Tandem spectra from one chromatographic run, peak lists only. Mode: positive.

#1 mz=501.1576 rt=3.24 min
<mz>80.9550 112.0580 127.0804 189.1258 206.0544 207.0371 241.1383 271.0936 283.1499 299.1481 317.0892 389.2093 440.8075 501.1567</mz>
<height>16 15 14 14 15 13 19 14 19 25 26 13 14 100</height>

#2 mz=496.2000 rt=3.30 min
<mz>123.0478 153.0581 155.0703 170.0631 185.0173 185.0820 186.0875 197.0816 227.0913 239.1245 251.1214 279.1640 283.1425 299.1410</mz>
<height>19 30 15 13 14 100 21 18 16 23 21 17 20 14</height>

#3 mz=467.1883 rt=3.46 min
<mz>206.1456 251.0837 252.1337 267.1455 267.1769 279.1215 281.1379 283.1553 305.1329 308.1054 323.1736 437.1713 449.2018 467.1846</mz>
<height>7 11 7 9 8 11 14 10 9 8 7 8 8 100</height>

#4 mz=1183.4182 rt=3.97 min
<mz>145.0656 181.0564 265.1068 267.1118 402.1780 478.2507 554.3187 569.2444 601.2787 603.1024 603.2028 604.2089 605.2089 771.1714</mz>
<height>4 4 11 3 6 4 3 4 4 5 100 31 13 4</height>

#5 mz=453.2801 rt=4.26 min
<mz>91.0632 121.0716 133.1059 178.0970 179.0320 179.1384 206.1026 215.0207 233.0821 240.0541 265.0949 291.0386 451.2633 453.2798</mz>
<height>13 14 14 15 14 14 15 15 14 14 15 13 52 100</height>

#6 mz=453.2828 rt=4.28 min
<mz>105.0334 135.0509 201.0743 213.0985 225.2840 229.1673 233.0829 239.0913 259.1127 313.0752 393.2377 451.2329 451.2679 453.2797</mz>
<height>17 15 15 25 14 15 25 14 14 16 19 19 35 100</height>

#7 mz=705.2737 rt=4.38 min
<mz>99.0533 121.0715 180.9492 181.0506 182.0568 199.0613 343.1009 351.1738 406.1859 412.7302 446.0346 449.1340 521.9008 535.8848</mz>
<height>9 9 9 100 25 12 10 8 8 8 8 8 9 9</height>

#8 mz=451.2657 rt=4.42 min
<mz>127.1185 137.0612 181.0525 193.0552 221.1137 235.0973 257.1808 267.1602 335.1827 393.2296 433.2514 435.2712 449.2487 451.2639</mz>
<height>22 13 16 14 14 24 17 14 19 15 18 26 23 100</height>

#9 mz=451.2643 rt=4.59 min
<mz>98.9861 109.0815 139.0460 169.0523 223.1310 251.1241 281.1639 309.1679 351.1776 391.2032 393.2267 449.2251 449.2547 451.2678</mz>
<height>12 14 12 12 12 25 12 12 16 13 15 15 21 100</height>

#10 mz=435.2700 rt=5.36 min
<mz>83.0920 153.0957 175.1224 188.0608 193.1234 213.0952 227.1761 284.1012 317.1745 335.0912 345.1975 401.3170 433.2569 435.2691</mz>
<height>13 16 12 14 14 14 12 13 13 15 13 12 34 100</height>

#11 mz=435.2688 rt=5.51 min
<mz>104.0284 109.1106 161.1001 161.1329 173.0795 179.1411 185.1393 189.1146 245.1321 277.1819 319.1882 335.1813 433.2562 435.2724</mz>
<height>16 18 16 15 16 15 16 15 15 18 19 17 27 100</height>

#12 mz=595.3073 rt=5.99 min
<mz>93.0811 133.1060 134.1123 175.1122 208.0994 209.0786 280.1286 339.1869 353.1829 387.2194 435.2011 593.3221 593.3758 595.3085</mz>
<height>17 15 14 14 14 34 19 15 15 19 29 29 18 100</height>

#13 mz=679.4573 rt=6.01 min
<mz>171.1040 184.0725 219.1473 227.1315 229.1220 291.1235 335.3210 358.2010 367.2071 474.0695 493.2469 662.3798 677.3967 679.4594</mz>
<height>24 21 17 24 16 18 20 17 18 17 18 18 19 100</height>

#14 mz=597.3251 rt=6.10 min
<mz>98.1101 141.0951 200.1394 227.1317 233.0805 251.1245 387.2374 409.2192 409.2569 410.2225 421.2140 471.7351 595.3479 597.3223</mz>
<height>11 11 10 16 14 14 11 28 14 22 12 10 27 100</height>

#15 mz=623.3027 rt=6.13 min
<mz>135.1339 195.0969 227.1265 238.1360 247.1679 375.1649 435.1971 437.1126 437.2240 465.2380 563.3407 621.3418 621.3823 623.3020</mz>
<height>11 12 13 13 12 12 31 13 25 18 14 15 23 100</height>

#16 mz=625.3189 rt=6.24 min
<mz>125.1012 171.1019 189.1175 211.0954 212.0944 227.1308 416.2277 417.2374 437.2126 438.2149 439.2169 440.2247 453.2982 625.3188</mz>
<height>7 4 6 10 4 5 5 5 37 15 4 4 4 100</height>

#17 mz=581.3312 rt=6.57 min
<mz>163.1124 206.8398 267.1561 301.1807 313.1576 321.2186 337.1041 338.1092 359.1577 393.2242 421.2263 422.2270 579.3489 581.3318</mz>
<height>15 17 24 15 14 14 100 30 14 19 20 14 26 30</height>

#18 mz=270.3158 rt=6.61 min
<mz>77.0474 93.0754 98.0649 109.1050 136.0182 148.9338 158.1920 159.1259 179.1413 181.1139 188.8826 211.2080 213.0899 270.3138</mz>
<height>17 15 15 16 13 16 34 17 14 14 14 15 15 100</height>

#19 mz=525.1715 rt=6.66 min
<mz>95.0860 173.1186 181.0937 207.1075 247.8183 251.1999 256.1260 257.1546 289.7310 369.2374 383.2238 414.2056 445.2165 525.1717</mz>
<height>9 10 9 10 14 9 10 10 9 9 9 9 10 100</height>

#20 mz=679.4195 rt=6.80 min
<mz>139.0816 151.1228 175.1100 211.0581 251.1724 276.8584 277.1760 292.2581 311.2210 317.1031 454.8578 600.2914 663.3640 679.4218</mz>
<height>15 18 15 15 17 16 14 18 16 14 21 16 18 100</height>

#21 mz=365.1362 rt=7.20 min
<mz>91.0555 97.0223 105.0387 131.0840 151.0783 163.0790 165.1722 167.0783 202.1153 223.1435 227.1324 243.0968 345.1948 365.1360</mz>
<height>12 12 26 10 9 9 12 9 9 11 10 22 9 100</height>

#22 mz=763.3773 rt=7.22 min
<mz>133.1127 161.0168 221.0534 321.1369 321.1929 365.1327 366.1352 387.2032 409.2967 419.2667 421.2326 422.2338 435.0826 466.7097</mz>
<height>4 4 5 5 5 23 6 4 4 6 100 27 4 4</height>

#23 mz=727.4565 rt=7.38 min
<mz>134.0893 148.1246 201.1728 227.1341 243.1718 249.9039 298.9113 321.2075 353.3120 358.2500 381.1463 435.3048 722.5104 727.4590</mz>
<height>14 22 15 13 18 15 13 15 13 14 18 15 14 100</height>

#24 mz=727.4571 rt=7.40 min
<mz>81.0747 137.1027 139.0788 155.1093 161.1026 177.1247 227.1271 247.2491 307.1742 311.1691 442.2393 457.2377 482.2800 727.4532</mz>
<height>13 15 13 13 15 14 14 13 14 16 13 14 14 100</height>

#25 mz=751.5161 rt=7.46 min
<mz>125.1027 133.0921 149.1423 155.0896 233.1139 249.1847 283.2077 313.1361 385.1839 509.3712 547.4883 693.4233 749.4539 751.5206</mz>
<height>17 14 16 12 13 13 13 15 13 13 18 14 15 100</height>

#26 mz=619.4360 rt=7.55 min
<mz>164.9355 179.1887 199.1364 215.1545 307.2296 319.2206 320.2230 321.2402 337.1118 339.2851 342.2095 617.3729 617.4155 619.4319</mz>
<height>14 14 16 13 14 21 16 15 21 14 14 18 23 100</height>

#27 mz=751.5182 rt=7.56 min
<mz>133.0899 177.1227 209.1320 221.1381 227.1285 237.1128 277.2218 279.1912 298.9044 471.2519 579.3463 749.4372 749.4968 751.5164</mz>
<height>9 8 9 8 12 8 9 9 8 8 9 15 13 100</height>

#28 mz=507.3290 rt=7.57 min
<mz>133.0991 137.1122 142.0636 153.0615 157.1013 165.0935 177.0508 177.1619 198.1283 287.0847 344.2209 365.1266 465.2471 507.3272</mz>
<height>15 13 13 16 14 13 14 13 14 16 13 16 14 100</height>

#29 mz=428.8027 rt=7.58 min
<mz>89.0638 107.0896 124.0821 132.1080 179.0773 183.1138 189.1311 207.9905 265.0951 312.1732 324.3258 324.3695 325.3250 360.9490</mz>
<height>13 12 15 13 13 12 12 12 12 12 100 13 16 14</height>

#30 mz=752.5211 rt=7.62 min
<mz>140.0725 142.9597 153.0987 157.0417 245.1414 249.0974 308.6959 309.2095 377.2247 407.1933 481.7184 509.7491 604.4086 752.5242</mz>
<height>12 14 13 10 11 11 12 11 11 12 11 13 12 100</height>

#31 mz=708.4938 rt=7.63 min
<mz>125.1051 199.0951 203.0694 249.1130 264.1642 283.1346 285.1426 293.2086 366.2295 375.2429 385.1730 439.2609 705.3897 708.4960</mz>
<height>13 13 13 13 17 13 15 12 12 18 14 13 14 100</height>

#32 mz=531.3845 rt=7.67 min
<mz>112.1230 164.9338 175.1541 193.1597 251.1653 253.0717 261.1060 276.2162 295.1324 297.1163 320.1287 433.2354 529.3640 531.3861</mz>
<height>7 7 9 7 7 7 8 9 10 7 7 7 9 100</height>

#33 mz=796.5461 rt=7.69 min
<mz>93.0753 184.0741 245.2220 249.1503 280.9377 321.1542 353.2150 398.8565 502.2142 763.4962 765.3813 790.5746 794.8505 796.5452</mz>
<height>14 10 11 11 16 10 10 10 10 10 11 11 10 100</height>

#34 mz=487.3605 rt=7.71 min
<mz>95.0900 125.1028 147.1200 177.1303 179.8150 233.1110 295.0201 309.1812 322.2345 373.0662 373.1238 380.2417 387.1687 487.3606</mz>
<height>6 6 6 6 6 6 6 6 6 6 6 7 6 100</height>

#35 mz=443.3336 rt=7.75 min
<mz>46.0760 111.0462 133.0672 135.1203 162.1391 175.1177 179.1095 185.0396 189.0494 192.9973 262.0812 317.1985 400.1920 443.3347</mz>
<height>8 7 7 10 8 7 7 7 8 7 7 11 7 100</height>

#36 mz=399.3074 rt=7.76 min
<mz>95.0514 95.0688 111.0336 123.0438 123.0879 123.1260 141.0741 170.0855 233.1568 297.2953 319.2765 321.2152 379.3124 399.3086</mz>
<height>14 20 14 19 14 15 13 15 13 12 16 13 17 100</height>

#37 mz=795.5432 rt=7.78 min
<mz>107.0978 140.0724 214.1502 253.1353 321.2361 343.2296 345.2397 409.1486 417.2988 526.6901 535.3429 793.4742 793.5201 795.5421</mz>
<height>8 7 7 8 10 10 7 7 7 7 7 8 9 100</height>

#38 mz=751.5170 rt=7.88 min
<mz>97.1126 165.1051 189.9988 191.1148 192.9390 227.0897 236.1009 284.8696 347.1444 391.2943 430.2416 451.8604 535.3568 751.5171</mz>
<height>18 24 23 22 20 20 22 20 18 27 21 18 19 100</height>

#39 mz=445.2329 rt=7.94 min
<mz>179.0704 202.9804 233.0921 259.0345 277.0547 287.1011 315.0967 333.1096 343.1657 345.1715 371.1614 389.1744 443.3350 445.2325</mz>
<height>29 5 4 17 6 6 17 13 10 5 8 22 100 42</height>

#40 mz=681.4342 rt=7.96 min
<mz>194.1313 240.1194 295.1538 325.1987 326.2142 376.2440 377.2995 382.1324 413.2642 415.2636 445.1719 445.2335 679.4421 681.4408</mz>
<height>13 19 14 47 21 44 22 15 17 14 14 15 16 100</height>

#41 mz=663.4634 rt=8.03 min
<mz>164.9350 199.1537 203.1173 262.1163 271.2342 318.9529 325.2029 335.2228 337.1055 337.1728 353.2449 376.3226 393.2667 663.4651</mz>
<height>13 15 14 15 14 15 20 13 13 14 14 14 13 100</height>

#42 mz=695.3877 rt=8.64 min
<mz>149.1372 184.1315 236.1338 244.8604 317.1371 337.0989 360.2347 365.9390 386.1006 534.3347 596.6852 692.4836 693.4301 695.3906</mz>
<height>16 13 13 13 13 14 13 14 13 14 13 15 13 100</height>

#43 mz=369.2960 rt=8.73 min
<mz>109.1106 121.1087 124.0887 124.9448 192.1059 196.0742 201.1586 229.1399 281.0774 285.1310 295.1700 324.3239 325.3312 369.2964</mz>
<height>14 10 12 10 11 12 10 11 11 12 13 19 15 100</height>

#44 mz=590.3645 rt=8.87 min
<mz>175.0334 216.1797 218.1540 234.1482 280.1541 283.1143 287.1523 323.1844 358.1991 389.2681 530.3411 531.3385 588.3307 590.3575</mz>
<height>14 15 15 25 28 14 14 14 18 22 47 18 28 100</height>

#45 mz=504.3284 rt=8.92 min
<mz>107.0524 181.1236 217.1097 236.1285 237.1482 249.1532 252.1334 254.1363 332.1859 388.2574 393.2073 440.3520 444.3045 504.3285</mz>
<height>17 13 18 52 14 14 13 26 22 14 19 12 27 100</height>

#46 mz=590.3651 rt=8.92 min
<mz>131.0476 193.1431 216.1382 218.1595 263.1449 264.1506 280.1506 281.1626 478.2320 479.2060 530.3442 531.3442 587.5489 590.3671</mz>
<height>16 15 20 14 21 14 40 14 17 14 40 18 19 100</height>

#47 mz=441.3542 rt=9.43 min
<mz>113.1022 182.8938 189.1044 193.1218 197.0448 234.2329 239.1350 325.0677 327.2324 385.3219 389.3435 399.3143 423.3641 441.3532</mz>
<height>15 16 16 12 14 12 13 14 13 12 14 12 14 100</height>

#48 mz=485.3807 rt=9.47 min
<mz>90.0949 123.0462 157.1614 177.1280 203.0866 217.1976 235.1677 242.2929 313.1687 317.3369 376.8082 398.4248 462.0210 485.3816</mz>
<height>11 17 15 12 14 12 12 12 11 15 12 11 12 100</height>

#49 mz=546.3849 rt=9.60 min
<mz>108.0937 111.0858 167.0750 183.0668 185.0832 221.1293 271.1131 345.3579 358.7771 377.1856 434.2471 435.2509 437.2157 544.4172</mz>
<height>43 49 50 97 77 47 43 46 42 54 100 53 74 88</height>

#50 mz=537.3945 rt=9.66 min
<mz>132.1036 145.0157 190.1305 279.1550 282.2770 360.1737 367.9279 369.2028 372.1609 390.1120 391.3222 443.4702 463.6883 537.3948</mz>
<height>1 1 2 1 1 1 1 2 1 1 1 1 1 100</height>

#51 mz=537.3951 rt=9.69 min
<mz>55.0720 89.0658 97.0696 100.9319 139.0300 145.0184 236.0218 254.2564 282.2765 351.2756 369.2061 451.4386 535.3359 537.3950</mz>
<height>1 1 1 1 1 1 1 1 2 1 2 1 2 100</height>

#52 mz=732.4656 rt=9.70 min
<mz>184.0779 209.1161 223.0908 294.1744 306.1732 336.1812 339.2909 367.3145 496.3254 537.3868 672.4539 730.4503 730.6000 732.4703</mz>
<height>11 11 9 9 20 16 11 13 10 16 16 11 10 100</height>

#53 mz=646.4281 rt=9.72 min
<mz>132.1053 207.1344 234.1477 235.1512 262.1448 280.1553 474.2795 475.2902 534.3063 537.2675 586.4087 587.4099 644.4111 646.4288</mz>
<height>7 17 15 10 10 13 10 7 13 7 21 16 8 100</height>

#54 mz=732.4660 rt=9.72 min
<mz>184.0750 233.1574 288.1558 306.1721 311.3070 324.1817 366.1955 537.3941 538.4280 620.3554 672.4485 673.4415 691.5552 732.4684</mz>
<height>11 13 14 28 11 12 12 33 12 11 16 17 12 100</height>

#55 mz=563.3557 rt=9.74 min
<mz>179.0753 181.1263 197.0827 198.0840 199.0993 207.1364 236.1301 318.1270 336.1396 448.2646 449.2728 560.3934 561.3920 563.3549</mz>
<height>19 14 41 15 13 12 13 12 17 38 36 97 100 49</height>

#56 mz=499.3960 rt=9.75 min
<mz>93.0736 123.0448 147.1227 176.0661 179.1176 211.1073 221.0057 269.1339 289.1706 367.2538 434.1849 462.1919 497.3670 499.3958</mz>
<height>17 15 15 14 13 16 13 13 15 15 13 14 15 100</height>

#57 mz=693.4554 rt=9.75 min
<mz>105.0754 166.1040 178.0047 211.0974 337.1297 338.1196 393.8315 409.3385 423.2207 437.2115 505.3428 522.3071 537.3902 693.4539</mz>
<height>7 7 8 7 9 7 7 8 7 15 26 7 15 100</height>

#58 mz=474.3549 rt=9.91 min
<mz>80.8799 149.0271 166.2063 169.0562 169.0837 203.1118 227.2036 235.1764 250.1058 362.2279 363.2309 371.2640 471.3271 474.3546</mz>
<height>6 10 7 6 5 6 6 6 6 36 15 6 12 100</height>

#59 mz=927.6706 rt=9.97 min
<mz>202.0365 215.1286 233.1837 413.2704 413.3205 414.2638 471.1482 537.3932 537.4554 538.3939 538.4591 539.3915 628.6008 639.4171</mz>
<height>7 7 7 15 8 7 7 100 7 28 7 12 7 7</height>

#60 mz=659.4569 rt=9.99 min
<mz>117.0968 177.1176 219.1357 228.1363 267.1577 292.1524 322.3095 375.1848 413.2793 598.4028 599.4327 600.4390 644.5701 659.4508</mz>
<height>38 33 30 30 50 70 31 33 44 37 50 29 30 100</height>

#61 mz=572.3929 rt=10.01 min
<mz>147.1179 202.1280 248.1310 264.1289 266.1398 331.2357 337.2794 340.1402 395.3636 460.2737 476.3848 512.3771 569.4266 572.3963</mz>
<height>18 13 31 12 20 13 14 12 12 27 13 43 19 100</height>

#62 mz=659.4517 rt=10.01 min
<mz>123.1255 142.9456 231.1671 239.2393 273.2322 274.1473 331.0802 400.3196 435.2708 486.2786 546.2881 599.4294 657.3621 659.4589</mz>
<height>38 39 44 39 44 100 40 41 39 43 40 86 70 75</height>

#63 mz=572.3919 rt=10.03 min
<mz>89.0658 202.1259 209.0845 248.1273 251.1293 266.1358 400.2494 460.2709 461.2753 461.3013 462.2769 512.3699 569.4274 572.3885</mz>
<height>16 21 16 28 16 52 25 38 18 34 17 16 17 100</height>

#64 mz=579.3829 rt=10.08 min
<mz>113.1016 170.0486 175.0960 193.0960 227.0292 244.0431 249.0996 253.1062 281.1237 300.1871 524.3420 576.4116 577.3691 579.3828</mz>
<height>10 11 10 12 10 11 11 10 10 11 11 10 42 100</height>

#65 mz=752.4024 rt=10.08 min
<mz>87.0529 147.1003 273.1554 343.2031 362.2826 371.1748 379.6828 709.3775 710.3845 711.3782 711.4949 712.3739 713.3862 714.3775</mz>
<height>8 8 8 9 8 9 8 100 55 85 13 45 16 9</height>

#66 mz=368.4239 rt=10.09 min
<mz>82.9538 121.1086 133.0942 159.1179 161.1302 163.1169 166.0854 184.1693 239.0968 255.1247 257.2085 304.2474 324.3166 368.4213</mz>
<height>17 11 13 12 17 12 14 13 14 11 12 12 24 100</height>

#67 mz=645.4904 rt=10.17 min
<mz>118.0876 134.0987 242.0452 255.1669 299.1078 343.2191 347.1785 348.1902 361.2745 441.2714 463.3462 531.3131 642.5487 645.4878</mz>
<height>15 15 14 16 12 14 19 13 13 13 12 12 12 100</height>

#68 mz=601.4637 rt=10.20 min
<mz>98.0314 172.1263 175.0753 187.1489 227.1823 259.0773 286.2129 300.0292 326.2359 351.3046 376.2787 421.2661 545.3864 601.4620</mz>
<height>9 8 9 8 8 8 8 8 9 8 9 10 9 100</height>

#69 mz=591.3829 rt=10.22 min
<mz>193.0498 211.0615 212.0605 229.0729 263.0820 282.3181 285.1340 419.2370 479.2556 480.2519 531.3635 589.4103 589.4265 591.3818</mz>
<height>30 45 36 26 18 18 20 19 73 18 24 28 18 100</height>

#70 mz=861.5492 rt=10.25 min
<mz>415.1741 416.1760 471.2362 472.2415 527.2966 528.3003 563.2265 581.2385 619.2883 620.2911 637.2991 638.3050 693.3630 731.4141</mz>
<height>98 28 72 26 100 55 30 50 22 35 40 16 26 25</height>

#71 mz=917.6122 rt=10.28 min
<mz>415.1727 471.2357 527.2974 528.3043 563.2292 581.2365 582.2402 619.2860 637.2990 638.3005 693.3625 694.3581 731.4196 732.4175</mz>
<height>73 73 100 39 22 63 29 24 43 17 18 20 27 16</height>

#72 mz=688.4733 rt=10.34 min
<mz>134.8242 199.2149 205.1004 233.1104 251.0853 300.8279 380.2484 386.1709 464.2219 577.3602 679.4673 685.4373 686.4471 688.4742</mz>
<height>9 9 9 9 17 10 9 10 16 10 11 56 16 100</height>

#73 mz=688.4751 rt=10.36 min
<mz>224.0264 269.1048 290.1373 308.1514 337.1031 422.2630 534.4596 557.1772 576.3591 627.4498 628.4552 685.4329 686.4547 688.4718</mz>
<height>12 15 11 11 11 9 11 9 12 12 11 32 43 100</height>

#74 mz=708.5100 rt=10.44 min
<mz>89.0676 176.0790 235.0911 237.1039 495.2631 551.3266 552.3218 559.1977 607.3859 646.4492 646.4930 663.4518 705.4566 706.4881</mz>
<height>16 15 15 15 23 68 23 17 66 15 17 100 18 17</height>

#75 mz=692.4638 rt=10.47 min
<mz>87.0496 251.0931 251.1346 252.0994 305.1682 308.1469 517.3314 629.4609 632.4516 688.4735 689.4785 689.5482 690.4822 692.4585</mz>
<height>19 51 20 15 14 15 14 14 12 42 100 17 47 43</height>

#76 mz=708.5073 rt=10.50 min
<mz>345.1684 495.2639 496.2663 497.2635 551.3234 552.3256 553.3342 607.3902 608.3944 609.3975 663.4504 664.4510 665.4540 706.4863</mz>
<height>12 34 9 11 56 25 21 100 25 14 65 32 8 9</height>

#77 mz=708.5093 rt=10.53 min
<mz>439.2031 495.2652 496.2709 497.2655 551.3287 552.3280 553.3392 607.3911 608.3903 609.3970 663.4494 664.4535 665.4614 706.4853</mz>
<height>10 32 14 7 87 18 10 100 37 11 73 34 12 12</height>

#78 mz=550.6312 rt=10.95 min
<mz>100.1191 107.9723 177.0224 193.0916 194.0928 221.0090 298.3474 331.0264 373.2154 438.2252 483.3789 485.2074 491.4891 550.6282</mz>
<height>10 11 11 11 11 11 18 11 13 10 10 11 10 100</height>

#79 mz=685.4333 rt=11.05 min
<mz>81.0764 87.0585 200.1226 203.1281 223.9011 227.1969 287.1581 342.2351 400.2501 496.3277 564.3713 675.4676 682.5634 685.4351</mz>
<height>18 17 17 19 16 16 16 17 18 21 16 19 20 100</height>

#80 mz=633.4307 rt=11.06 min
<mz>192.1359 293.1716 312.9034 325.1555 393.1750 397.1541 447.2903 467.3063 509.3657 521.3057 522.3203 523.3148 631.4619 633.4294</mz>
<height>14 14 14 14 14 16 14 14 14 30 26 23 19 100</height>

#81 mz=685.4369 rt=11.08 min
<mz>108.0896 117.0940 209.1361 215.1376 261.1776 315.2067 342.2142 433.4473 496.3206 679.4642 681.5903 683.4359 683.5931 685.4339</mz>
<height>13 12 16 14 13 15 13 14 23 17 17 14 15 100</height>

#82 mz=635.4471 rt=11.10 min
<mz>135.0877 267.1287 298.0423 330.0022 341.1664 354.9765 357.1708 442.3023 457.2932 521.3027 522.3055 523.3229 633.4298 635.4492</mz>
<height>9 9 9 11 9 9 9 9 10 25 9 25 43 100</height>

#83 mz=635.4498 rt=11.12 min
<mz>99.1189 106.9560 352.8045 373.2316 521.3089 522.3056 523.3229 523.4246 523.4610 524.3320 545.5236 579.3906 633.4274 635.4479</mz>
<height>8 7 13 7 17 15 12 7 8 9 7 8 23 100</height>

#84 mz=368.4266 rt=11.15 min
<mz>125.0991 171.0730 173.1304 183.1715 202.0492 233.0731 250.2262 273.1283 286.8442 302.1423 303.1417 308.3483 324.3309 368.4243</mz>
<height>14 13 12 14 13 13 15 15 14 15 13 14 16 100</height>

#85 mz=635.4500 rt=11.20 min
<mz>148.9816 154.0991 156.1340 158.9658 297.1381 301.1330 335.2165 363.1211 393.1969 463.1884 499.3642 521.3043 633.4321 635.4486</mz>
<height>11 13 12 13 12 13 12 12 14 13 14 21 100 43</height>

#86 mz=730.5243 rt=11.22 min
<mz>87.0494 139.0020 148.9899 228.0888 341.0978 353.1636 475.4178 510.9891 685.4449 686.4332 727.4488 727.4820 728.5007 730.5220</mz>
<height>14 15 17 20 16 15 13 13 13 15 14 18 23 100</height>

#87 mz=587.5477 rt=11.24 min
<mz>117.0982 121.1069 125.0963 138.9082 186.1229 191.1269 319.0388 331.2248 418.2219 475.4436 542.4519 543.4670 585.3672 587.5496</mz>
<height>10 9 12 9 12 10 12 11 9 9 9 9 11 100</height>

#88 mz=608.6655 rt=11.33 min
<mz>142.1635 150.9799 223.0949 253.1779 267.1428 282.2730 282.3126 301.0061 338.3140 532.8724 536.8306 565.5622 605.5333 608.6683</mz>
<height>20 16 15 14 15 27 100 18 14 17 15 17 14 17</height>

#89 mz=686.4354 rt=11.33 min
<mz>123.9441 156.0631 200.1242 200.9771 208.8874 294.1925 303.1481 426.3101 427.3286 452.2843 591.9000 683.4732 683.5848 683.6190</mz>
<height>78 76 79 75 75 78 98 86 84 100 75 88 98 76</height>

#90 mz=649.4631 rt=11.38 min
<mz>169.0927 183.0644 187.0132 190.0948 213.0763 328.0376 405.1779 537.3370 538.3323 579.4304 589.4467 647.4480 647.8599 649.4627</mz>
<height>9 8 10 8 19 10 8 28 9 8 10 49 10 100</height>

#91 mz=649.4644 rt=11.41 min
<mz>184.8885 195.0665 210.0978 213.0784 286.9846 365.1924 367.2922 399.1714 425.2163 537.3362 538.3444 589.4450 647.4487 649.4637</mz>
<height>6 8 5 10 5 5 6 5 13 12 5 7 27 100</height>

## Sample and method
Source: Mus musculus
MS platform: maXis
Run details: a blank or control run
Sample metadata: extract: methanol-water (7:3); material: duodenum tissue; method: C18 reverse phase, ESI positive, maXis impact HD
Data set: GF vs. SPF Mouse Duodenum
Keywords: duodenum, bile acid, mice
Repository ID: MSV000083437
